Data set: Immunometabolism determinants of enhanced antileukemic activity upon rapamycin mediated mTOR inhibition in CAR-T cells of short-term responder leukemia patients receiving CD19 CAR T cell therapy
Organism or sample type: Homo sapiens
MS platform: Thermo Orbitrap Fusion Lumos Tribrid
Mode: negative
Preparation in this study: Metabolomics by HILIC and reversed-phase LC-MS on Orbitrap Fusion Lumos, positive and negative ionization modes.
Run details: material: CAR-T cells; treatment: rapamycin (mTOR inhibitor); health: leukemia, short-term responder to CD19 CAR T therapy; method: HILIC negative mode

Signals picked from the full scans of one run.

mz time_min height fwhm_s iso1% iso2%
389.036 10.79 3.6e5 5 14 -
98.972 10.79 2.8e5 3 - -
471.039 10.79 1.6e5 5 17 -
235.954 10.79 6.5e4 5 - -
293.017 10.79 5.2e4 5 - -
72.993 10.79 2.0e5 3 - -
237.091 10.79 1.6e5 5 8 -
292.946 10.79 7.4e4 4 - -
553.042 10.79 7.2e4 4 - -
278.000 10.79 6.6e4 4 - -
114.936 10.79 4.2e4 7 - -
196.994 10.80 4.0e5 3 - -
75.009 10.80 2.9e5 9 - -
96.976 10.80 2.8e5 4 - -
143.991 10.80 2.4e5 3 - -
87.009 10.80 2.3e5 5 6 -
154.947 10.80 2.3e5 4 - -
256.961 10.80 2.3e5 3 - -
469.029 10.80 2.1e5 3 14 -
254.961 10.80 1.9e5 3 - -
291.007 10.80 1.5e5 4 - -
232.979 10.80 1.5e5 3 - -
373.011 10.80 1.2e5 4 10 19
292.892 10.80 1.1e5 4 - -
173.957 10.80 1.1e5 4 16 9
236.953 10.80 1.0e5 3 - -
314.928 10.80 9.7e4 3 25 20
551.033 10.80 8.9e4 3 - -
221.031 10.80 8.3e4 3 - -
194.989 10.80 8.2e4 5 - -
310.902 10.80 8.2e4 4 22 -
276.943 10.80 7.4e4 3 - -
234.921 10.80 7.0e4 4 - -
440.949 10.80 6.9e4 3 - -
209.004 10.80 6.8e4 4 - -
198.991 10.80 5.7e4 3 - -
299.006 10.80 5.7e4 4 - -
336.964 10.80 5.6e4 4 - -
278.998 10.80 5.0e4 3 - -
455.014 10.80 5.0e4 3 - -
250.982 10.80 4.7e4 3 - -
131.071 10.80 4.3e4 19 - -
119.947 10.80 4.3e4 3 - -
336.910 10.80 4.1e4 3 - -
85.004 10.81 2.7e5 8 - -
121.030 10.81 1.5e5 4 - -
141.011 10.81 1.4e5 17 - -
174.954 10.81 1.3e5 3 - -
358.946 10.81 1.2e5 3 - -
157.971 10.81 1.0e5 4 - -
233.924 10.81 7.9e4 4 - -
154.996 10.81 7.2e4 4 - -
116.973 10.81 7.1e4 4 - -
197.963 10.81 6.5e4 3 - -
334.939 10.81 5.2e4 4 - -
370.869 10.81 5.0e4 4 27 -
522.953 10.81 4.8e4 3 - -
102.020 10.81 4.2e4 4 - -
222.055 10.82 8.2e4 3 - -
208.935 10.82 6.9e4 5 - -
141.023 10.83 1.6e5 19 - -
453.076 10.84 1.7e5 2 - -
421.071 10.84 1.6e5 2 - -
475.057 10.84 1.5e5 2 - -
295.010 10.84 1.1e5 3 - -
483.102 10.85 2.5e5 2 - -
505.084 10.85 1.7e5 2 - -
264.072 10.85 1.1e5 2 - -
257.019 10.85 6.5e4 3 - -
338.064 10.85 4.8e4 3 - -
290.004 10.86 3.5e5 4 - -
535.111 10.86 2.6e5 3 - -
261.053 10.86 9.7e4 3 - -
316.083 10.86 6.1e4 3 - -
220.970 10.86 5.3e4 3 - -
217.027 10.86 4.6e4 4 - -
513.129 10.87 3.8e5 3 - -
119.032 10.87 2.5e5 5 - -
76.048 10.87 1.4e5 4 - -
709.171 10.87 8.7e4 3 - -
118.026 10.87 8.5e4 3 - -
731.154 10.87 4.6e4 3 - -
175.057 10.87 4.5e4 5 - -
105.074 10.88 2.3e5 2 - -
87.064 10.88 1.6e5 2 - -
294.100 10.88 8.8e4 3 - -
153.085 10.88 5.0e4 4 - -
149.095 10.88 4.8e4 5 - -
324.128 10.89 3.8e5 3 - -
250.996 10.89 2.2e5 4 - -
229.048 10.89 2.1e5 3 - -
542.152 10.89 1.5e5 3 - -
133.060 10.89 1.2e5 3 - -
99.009 10.89 9.6e4 3 - -
363.077 10.89 6.2e4 3 - -
85.048 10.89 5.8e4 4 - -
327.135 10.89 5.2e4 3 - -
341.105 10.89 5.1e4 2 - -
581.111 10.89 4.5e4 3 - -
341.095 10.89 4.4e4 3 - -
